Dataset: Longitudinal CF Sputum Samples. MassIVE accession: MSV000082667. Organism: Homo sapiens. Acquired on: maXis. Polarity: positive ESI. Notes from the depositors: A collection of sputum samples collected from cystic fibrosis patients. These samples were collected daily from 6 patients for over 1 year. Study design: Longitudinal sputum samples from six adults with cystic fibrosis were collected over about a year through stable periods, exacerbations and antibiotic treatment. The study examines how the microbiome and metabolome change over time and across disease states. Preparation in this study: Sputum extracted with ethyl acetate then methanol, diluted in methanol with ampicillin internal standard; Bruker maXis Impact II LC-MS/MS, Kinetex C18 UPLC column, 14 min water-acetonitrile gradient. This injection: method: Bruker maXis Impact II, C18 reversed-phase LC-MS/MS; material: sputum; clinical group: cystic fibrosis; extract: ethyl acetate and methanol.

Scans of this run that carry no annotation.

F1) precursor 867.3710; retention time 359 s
101.054|3%
125.134|3%
147.101|3%
187.140|4%
199.153|3%
242.143|3%
286.138|3%
353.235|3%
356.139|3%
363.200|3%
437.195|7%
453.167|100%
454.175|15%
455.170|8%
456.212|5%
479.570|3%
503.291|3%
560.267|3%
604.535|5%
605.551|11%
606.549|3%
630.990|4%
637.985|3%
674.611|3%
711.636|3%
752.815|4%
762.801|3%
778.919|3%
781.461|6%
793.434|3%
795.753|3%
798.428|3%
801.099|3%
808.703|3%
837.458|3%
862.665|3%

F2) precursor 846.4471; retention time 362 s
84.040|5%
97.063|9%
119.080|15%
135.080|5%
145.057|4%
166.054|4%
177.104|4%
184.063|4%
233.161|4%
237.125|5%
259.974|4%
261.149|4%
265.249|5%
267.266|4%
281.142|13%
362.166|4%
368.247|5%
371.223|5%
401.021|5%
415.212|27%
416.219|14%
437.192|100%
443.213|4%
477.243|4%
478.986|4%
489.115|4%
493.258|5%
577.856|4%
587.983|4%
678.386|4%
777.570|4%
783.125|5%
791.365|4%
803.918|4%
843.131|5%
843.621|5%

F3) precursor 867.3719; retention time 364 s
437.193|3%
453.166|100%
454.169|25%
455.168|12%
604.531|2%
605.559|4%

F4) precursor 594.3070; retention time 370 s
120.075|4%
136.919|5%
139.066|4%
142.934|9%
153.003|4%
157.964|6%
159.086|3%
174.970|12%
176.971|5%
184.072|4%
190.947|2%
192.943|3%
210.959|3%
219.158|5%
219.208|3%
244.818|4%
259.103|4%
291.136|4%
292.893|4%
293.882|3%
311.126|100%
311.662|3%
312.127|16%
313.125|6%
324.912|3%
330.134|4%
343.127|3%
399.154|3%
437.202|3%
441.177|3%
443.049|3%
469.749|3%
494.226|3%
511.138|4%
511.274|3%

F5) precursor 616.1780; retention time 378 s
99.090|9%
120.059|7%
120.075|11%
177.112|6%
186.067|9%
186.128|6%
223.131|9%
230.127|7%
257.138|6%
264.264|22%
285.125|9%
288.927|6%
293.188|6%
295.109|9%
300.868|7%
329.232|7%
337.105|9%
344.903|8%
347.171|8%
374.082|7%
392.767|6%
411.241|6%
438.690|7%
447.189|7%
497.277|6%
502.200|10%
504.910|9%
544.155|7%
555.170|7%
557.162|30%
558.165|10%
560.167|8%
571.169|6%
579.174|7%
614.175|14%
616.174|100%

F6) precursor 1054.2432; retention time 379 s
154.083|4%
203.044|3%
214.130|3%
261.119|4%
265.097|3%
324.277|3%
342.143|3%
344.224|3%
358.171|100%
359.174|21%
360.178|4%
361.184|3%
386.892|4%
412.276|3%
428.221|3%
454.219|4%
471.254|18%
497.756|4%
507.332|3%
589.817|3%
606.534|3%
791.602|3%
801.557|4%
897.841|4%
901.541|3%
919.937|3%
922.518|3%
934.841|5%
943.989|3%
973.893|3%
980.435|5%
989.561|3%
993.433|4%
1005.089|3%
1048.120|5%
1048.928|3%

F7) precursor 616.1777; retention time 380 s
126.051|4%
177.157|4%
198.077|6%
207.122|6%
228.097|4%
251.096|4%
252.129|4%
264.261|7%
265.268|5%
288.160|5%
312.195|4%
319.134|6%
337.264|4%
344.209|6%
365.199|4%
383.662|5%
394.951|4%
403.961|4%
404.179|6%
407.075|4%
435.706|6%
442.740|5%
473.192|6%
479.751|7%
482.143|5%
488.806|6%
498.296|5%
505.807|5%
526.369|4%
534.331|5%
539.995|6%
557.164|23%
558.163|12%
571.169|5%
597.343|5%
616.174|100%

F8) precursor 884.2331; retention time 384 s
141.066|7%
147.071|7%
212.098|10%
213.110|8%
242.124|8%
242.148|10%
261.118|9%
341.152|7%
341.304|8%
342.154|9%
356.231|9%
358.172|100%
359.177|12%
360.171|8%
367.223|7%
471.281|8%
472.261|8%
494.741|7%
549.023|7%
582.161|8%
594.021|11%
603.526|10%
604.538|9%
605.552|10%
606.543|10%
627.546|31%
629.565|10%
629.808|10%
710.391|8%
755.824|7%
771.712|8%
783.667|7%
800.377|10%
811.775|10%
863.463|8%
863.740|7%

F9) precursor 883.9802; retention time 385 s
142.118|9%
147.070|15%
148.084|7%
184.072|8%
185.077|8%
237.103|7%
261.110|7%
278.953|8%
322.656|7%
341.154|14%
352.142|11%
358.172|100%
373.212|7%
415.236|7%
430.727|7%
470.226|8%
471.265|13%
553.120|7%
602.935|7%
604.551|9%
609.886|9%
616.183|7%
627.534|32%
628.545|10%
644.121|8%
650.324|8%
696.372|7%
744.378|10%
746.391|7%
753.456|7%
814.287|7%
825.397|8%
841.532|7%
862.477|8%
872.122|7%
881.714|8%

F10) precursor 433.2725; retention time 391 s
87.023|11%
95.080|10%
101.037|11%
109.036|7%
116.018|10%
117.042|10%
118.008|8%
126.940|7%
135.120|8%
136.986|8%
144.008|26%
154.941|7%
162.016|12%
174.947|7%
180.027|8%
192.953|8%
201.168|9%
209.979|8%
210.965|9%
213.975|7%
226.255|28%
233.227|7%
241.193|16%
251.222|8%
264.242|8%
264.263|10%
284.240|100%
285.248|24%
286.233|10%
290.923|7%
365.185|8%
370.237|14%
387.264|11%
391.877|8%
412.124|7%
428.934|7%

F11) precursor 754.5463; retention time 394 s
131.066|2%
177.107|2%
184.071|9%
200.140|2%
211.212|2%
255.120|4%
260.195|9%
261.199|3%
268.224|9%
300.330|3%
313.281|3%
329.195|2%
333.155|2%
337.276|2%
339.290|2%
357.312|3%
361.302|2%
363.285|4%
373.296|3%
382.270|20%
383.276|8%
392.289|4%
399.253|2%
414.735|2%
438.218|2%
447.205|2%
454.259|2%
467.359|6%
495.357|10%
496.355|8%
497.350|2%
498.310|2%
608.434|3%
615.553|2%
737.525|2%
754.543|100%

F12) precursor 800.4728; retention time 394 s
120.076|3%
124.992|6%
135.108|4%
170.057|3%
177.105|4%
184.070|12%
184.119|4%
221.131|3%
233.167|3%
253.273|4%
264.261|3%
279.241|3%
282.276|100%
283.280|20%
284.284|5%
291.218|3%
297.133|5%
300.286|15%
314.134|4%
323.183|4%
343.200|4%
415.731|4%
432.220|6%
442.308|3%
442.719|3%
518.330|4%
561.145|3%
577.347|4%
605.546|6%
619.529|6%
620.561|6%
624.994|4%
634.238|4%
660.335|3%
713.442|3%
769.964|3%

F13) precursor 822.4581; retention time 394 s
105.104|7%
134.012|7%
147.090|9%
151.002|7%
168.057|7%
175.133|7%
184.070|25%
215.132|9%
227.104|8%
321.227|10%
322.270|100%
323.104|8%
323.147|10%
323.278|10%
324.285|10%
339.290|8%
344.181|11%
374.199|7%
390.258|7%
419.405|9%
450.794|7%
461.240|9%
496.736|8%
516.253|7%
528.295|7%
541.069|7%
567.394|7%
575.234|7%
588.841|7%
603.531|11%
630.622|7%
633.578|12%
634.577|7%
654.349|7%
710.884|9%
797.447|9%

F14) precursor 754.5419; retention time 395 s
110.069|3%
129.063|3%
129.099|5%
146.977|3%
159.120|3%
172.066|6%
181.083|3%
184.069|11%
200.138|3%
229.138|3%
242.116|3%
242.184|4%
260.191|15%
268.227|9%
330.272|3%
337.273|4%
339.289|5%
361.274|3%
362.289|4%
373.282|6%
382.269|31%
383.271|5%
383.330|4%
385.284|3%
392.282|4%
450.331|5%
467.362|10%
487.325|3%
495.351|16%
496.358|9%
607.343|3%
608.449|3%
699.070|3%
710.526|3%
737.506|3%
754.540|100%

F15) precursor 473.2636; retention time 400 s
120.963|2%
137.125|2%
145.990|3%
164.004|4%
165.049|3%
169.010|3%
175.090|2%
195.009|8%
252.097|3%
264.153|2%
271.111|2%
280.970|3%
308.936|2%
313.276|10%
332.224|2%
339.294|2%
353.260|4%
364.970|5%
415.218|14%
415.261|2%
431.251|2%
433.229|100%
433.303|2%
433.454|3%
434.231|7%
440.212|3%
449.187|5%

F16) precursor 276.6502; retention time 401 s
87.090|7%
98.981|7%
104.102|52%
111.077|8%
112.985|14%
120.866|8%
124.998|25%
131.001|22%
131.079|7%
136.925|25%
147.042|7%
149.014|12%
154.938|7%
162.942|16%
163.016|14%
166.062|9%
172.948|9%
180.959|16%
184.069|100%
186.090|8%
190.961|25%
198.965|20%
208.963|10%
210.962|18%
213.948|14%
216.976|31%
224.049|16%
226.020|8%
228.975|33%
234.981|7%
239.019|11%
239.240|8%
240.100|7%
242.059|9%
244.024|13%
270.044|7%

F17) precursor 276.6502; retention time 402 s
86.092|20%
104.101|54%
112.985|31%
116.985|6%
124.998|16%
130.996|13%
136.926|11%
139.029|7%
149.008|35%
149.039|7%
156.966|9%
162.947|14%
164.978|8%
167.020|14%
172.949|9%
173.053|7%
174.979|8%
184.070|100%
190.957|29%
192.954|13%
200.995|9%
206.039|8%
210.968|14%
212.996|12%
216.978|34%
222.088|7%
224.057|6%
228.978|26%
236.982|18%
238.004|7%
239.012|6%
240.022|8%
246.997|9%
247.030|7%
254.987|9%
259.037|6%

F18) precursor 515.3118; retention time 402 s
86.090|2%
104.102|30%
105.106|2%
146.979|6%
240.099|3%
313.271|9%
449.203|2%
459.248|100%
460.249|9%
478.258|2%
478.327|12%
479.328|5%
485.773|5%
486.277|5%
515.311|28%

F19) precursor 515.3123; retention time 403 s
104.103|30%
105.103|2%
146.979|6%
313.274|8%
339.285|3%
340.293|3%
459.249|100%
460.253|7%
475.209|5%
478.262|3%
478.328|4%
485.779|4%
487.754|2%
515.318|7%

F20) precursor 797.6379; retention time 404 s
104.103|20%
115.067|7%
124.996|8%
151.133|8%
167.086|9%
175.133|11%
184.072|100%
186.091|6%
207.999|9%
232.113|8%
238.126|9%
295.115|7%
297.178|7%
300.163|13%
302.305|13%
331.172|7%
337.271|8%
339.289|32%
340.289|9%
365.370|7%
425.206|9%
459.245|13%
478.343|13%
496.338|95%
497.342|59%
498.323|7%
502.292|8%
510.354|7%
524.311|6%
544.346|7%
605.544|15%
606.553|10%
612.665|8%
632.344|6%
655.553|9%
760.986|7%

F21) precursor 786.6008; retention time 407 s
95.081|3%
109.097|3%
111.075|2%
123.111|4%
147.121|2%
184.070|60%
185.076|3%
207.994|2%
267.269|6%
337.147|3%
337.268|8%
339.293|3%
341.302|2%
352.282|7%
354.300|2%
423.764|2%
603.533|23%
604.539|11%
605.548|100%
605.627|4%
606.549|17%

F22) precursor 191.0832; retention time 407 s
107.043|9%
127.065|6%
163.048|9%
165.062|14%
166.064|7%
168.053|11%
188.082|7%
189.068|100%

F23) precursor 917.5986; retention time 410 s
104.101|6%
155.007|2%
216.061|5%
284.294|3%
308.295|2%
339.287|41%
340.292|8%
364.260|3%
419.251|6%
420.282|7%
438.296|72%
439.304|11%
462.297|18%
463.303|4%
480.306|100%
481.311|20%
482.258|4%
482.311|4%
482.361|87%
483.362|19%
484.363|3%
504.336|2%
544.331|2%

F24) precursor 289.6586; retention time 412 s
81.069|11%
86.091|10%
104.102|47%
121.016|14%
124.994|12%
129.002|10%
130.997|17%
136.925|13%
139.111|10%
149.006|11%
162.940|12%
167.020|20%
181.034|17%
184.069|100%
188.923|10%
190.956|19%
198.963|22%
206.932|13%
210.970|14%
214.935|17%
216.972|13%
222.944|11%
228.976|20%
229.976|9%
232.954|10%
234.983|10%
240.095|22%
244.029|17%
247.950|9%
251.118|8%
255.997|11%
258.039|19%
270.972|8%
272.149|9%
274.018|13%
283.180|9%

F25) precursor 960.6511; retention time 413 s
104.103|9%
129.102|6%
175.148|2%
184.068|5%
185.045|2%
240.092|2%
281.168|3%
345.220|3%
385.259|2%
397.178|3%
417.240|2%
426.220|3%
427.135|3%
465.679|2%
467.265|3%
480.345|18%
481.306|5%
481.358|8%
482.355|4%
483.356|2%
485.270|3%
502.324|3%
504.365|3%
516.706|3%
522.354|100%
523.354|31%
524.364|5%
544.335|7%
545.356|3%
738.711|4%
757.933|4%
783.466|3%
873.912|3%
900.408|2%
924.492|2%
943.501|3%

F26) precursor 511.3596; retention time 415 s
86.089|4%
93.060|5%
96.084|5%
104.101|21%
107.096|4%
121.096|4%
124.990|5%
125.092|5%
184.068|100%
185.072|5%
190.959|3%
190.994|5%
191.019|4%
195.027|3%
209.069|4%
211.087|3%
231.002|6%
263.117|3%
266.911|4%
269.086|3%
306.925|6%
326.270|4%
338.818|3%
339.284|14%
340.290|4%
341.062|3%
373.216|4%
433.263|4%
439.719|4%
451.224|3%
481.229|3%
487.036|4%
491.262|4%
494.339|4%

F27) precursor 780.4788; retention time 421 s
136.061|4%
137.057|10%
145.122|5%
149.095|4%
157.133|5%
184.067|10%
215.002|5%
308.292|6%
310.309|4%
337.288|4%
339.284|6%
353.234|5%
361.272|9%
377.251|4%
387.294|4%
387.849|5%
389.300|15%
420.330|5%
425.246|9%
426.230|4%
428.255|4%
443.253|70%
444.248|16%
445.259|8%
471.296|4%
486.294|100%
487.298|30%
493.075|5%
508.379|6%
523.419|6%
547.060|4%
591.527|5%
599.506|5%
600.994|5%
605.533|8%
641.593|7%

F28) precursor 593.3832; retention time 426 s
86.090|22%
120.076|15%
137.092|16%
147.109|34%
172.069|17%
184.068|33%
189.084|15%
193.045|13%
193.189|15%
200.135|23%
211.202|28%
231.101|12%
268.224|45%
269.231|19%
285.156|25%
286.153|13%
319.137|18%
324.124|15%
338.166|14%
357.157|19%
364.261|15%
373.281|17%
382.264|74%
386.235|14%
398.297|13%
404.238|14%
433.226|12%
447.702|12%
449.153|12%
450.321|28%
467.361|16%
495.354|22%
515.321|13%
544.351|100%
577.165|15%
591.406|13%

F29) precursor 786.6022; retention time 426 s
88.033|3%
184.070|74%
185.073|6%
247.244|4%
248.241|3%
265.253|3%
267.268|3%
339.285|8%
352.281|3%
603.536|19%
604.534|8%
605.551|100%
606.552|12%
643.594|2%
784.567|3%

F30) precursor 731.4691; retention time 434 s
87.048|3%
98.102|3%
149.129|5%
172.068|5%
182.144|3%
184.071|100%
185.071|8%
200.139|5%
233.163|4%
237.127|8%
268.225|26%
269.228|4%
337.267|8%
339.291|33%
340.291|12%
341.130|3%
341.304|6%
350.204|4%
382.268|24%
383.270|9%
384.276|5%
392.290|9%
450.318|4%
451.350|4%
467.361|16%
468.352|3%
495.354|8%
496.350|5%
506.295|3%
554.823|3%
589.560|5%
590.553|3%
639.275|3%
643.433|4%
728.461|13%
729.436|4%

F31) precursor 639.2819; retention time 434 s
110.065|7%
113.094|6%
116.981|5%
129.060|10%
136.927|6%
172.995|6%
178.111|16%
220.962|7%
228.973|5%
233.989|6%
238.956|5%
246.985|9%
268.013|7%
272.250|6%
286.979|5%
325.163|8%
335.009|7%
337.106|7%
341.187|8%
341.295|12%
379.928|6%
391.025|16%
391.063|7%
404.087|6%
406.121|8%
421.206|5%
460.119|6%
477.229|22%
495.245|34%
499.402|7%
520.535|6%
524.352|5%
535.211|6%
584.253|10%
636.406|6%
639.279|100%

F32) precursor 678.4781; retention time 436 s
87.038|6%
89.052|6%
104.103|9%
119.080|8%
124.996|8%
133.082|17%
139.085|7%
177.109|11%
184.070|100%
185.077|14%
195.104|9%
212.100|7%
221.100|7%
235.138|5%
236.159|6%
237.195|6%
247.205|22%
273.218|6%
291.230|13%
315.134|5%
338.153|5%
341.296|10%
354.223|5%
369.157|5%
403.011|5%
416.206|7%
447.345|5%
451.341|5%
452.244|8%
476.168|7%
479.299|6%
481.403|5%
552.350|5%
554.672|6%
661.463|5%
678.472|6%

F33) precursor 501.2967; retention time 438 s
145.995|2%
195.004|3%
327.285|2%
341.305|17%
342.306|2%
381.286|3%
443.254|16%
459.224|2%
461.262|100%
462.263|12%
477.222|8%
495.238|5%
496.250|3%

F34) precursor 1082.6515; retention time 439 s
341.300|16%
342.303|9%
382.342|2%
421.263|3%
464.311|21%
465.316|6%
482.323|100%
483.328|20%
484.330|4%
504.302|3%

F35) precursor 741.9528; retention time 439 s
139.146|3%
184.070|28%
199.050|3%
216.063|2%
239.235|2%
294.284|3%
310.306|10%
337.270|2%
339.303|3%
341.305|52%
342.305|23%
369.167|2%
371.235|3%
399.189|4%
415.193|3%
421.266|7%
422.272|5%
437.231|5%
464.314|18%
465.317|11%
478.332|3%
482.322|100%
483.333|16%
485.289|3%
504.302|7%
520.255|2%
557.216|4%
582.015|3%
582.230|3%
601.521|6%
603.526|10%
604.543|5%
605.557|8%
631.233|2%
656.302|2%
697.920|4%

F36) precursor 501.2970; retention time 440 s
120.962|3%
164.007|2%
172.951|2%
195.000|3%
308.941|2%
341.304|12%
342.298|3%
364.970|4%
381.301|3%
443.252|12%
459.223|3%
461.264|100%
462.267|9%
477.229|10%
495.235|11%

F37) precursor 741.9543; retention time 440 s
89.068|8%
177.077|6%
184.070|31%
216.063|6%
217.072|5%
233.174|9%
247.237|6%
301.193|6%
310.302|5%
341.301|34%
342.307|8%
360.379|8%
361.277|5%
368.346|5%
400.265|9%
421.269|14%
439.209|5%
464.318|27%
465.313|16%
477.221|5%
482.324|100%
483.325|40%
484.323|6%
493.213|6%
504.308|5%
514.652|8%
546.352|4%
601.255|5%
601.513|6%
603.541|15%
605.547|11%
615.319|5%
618.333|4%
643.259|5%
666.066|5%
715.456|8%

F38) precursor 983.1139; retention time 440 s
209.125|3%
315.172|2%
341.297|4%
441.173|3%
443.263|2%
464.319|9%
465.310|5%
482.323|47%
483.323|10%
484.333|5%
504.305|100%
505.313|21%
506.305|3%
524.374|4%
546.348|8%
547.357|6%
548.382|2%
563.329|2%
809.251|3%
884.586|2%
979.492|3%

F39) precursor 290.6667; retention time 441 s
86.090|16%
101.057|5%
104.101|19%
105.107|6%
112.988|5%
124.998|7%
130.999|16%
149.010|20%
154.936|17%
158.933|5%
162.943|22%
167.017|14%
170.914|5%
176.959|5%
184.070|100%
186.071|6%
188.922|11%
190.959|17%
192.963|5%
194.991|8%
198.964|16%
208.974|11%
210.961|5%
213.954|17%
216.922|5%
216.975|11%
228.014|6%
228.980|18%
230.117|5%
230.974|5%
242.070|8%
243.059|6%
244.032|8%
246.991|16%
258.045|8%
280.074|6%

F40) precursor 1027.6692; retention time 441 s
104.105|7%
184.073|2%
487.273|6%
524.371|41%
525.371|6%
546.352|100%
547.353|25%
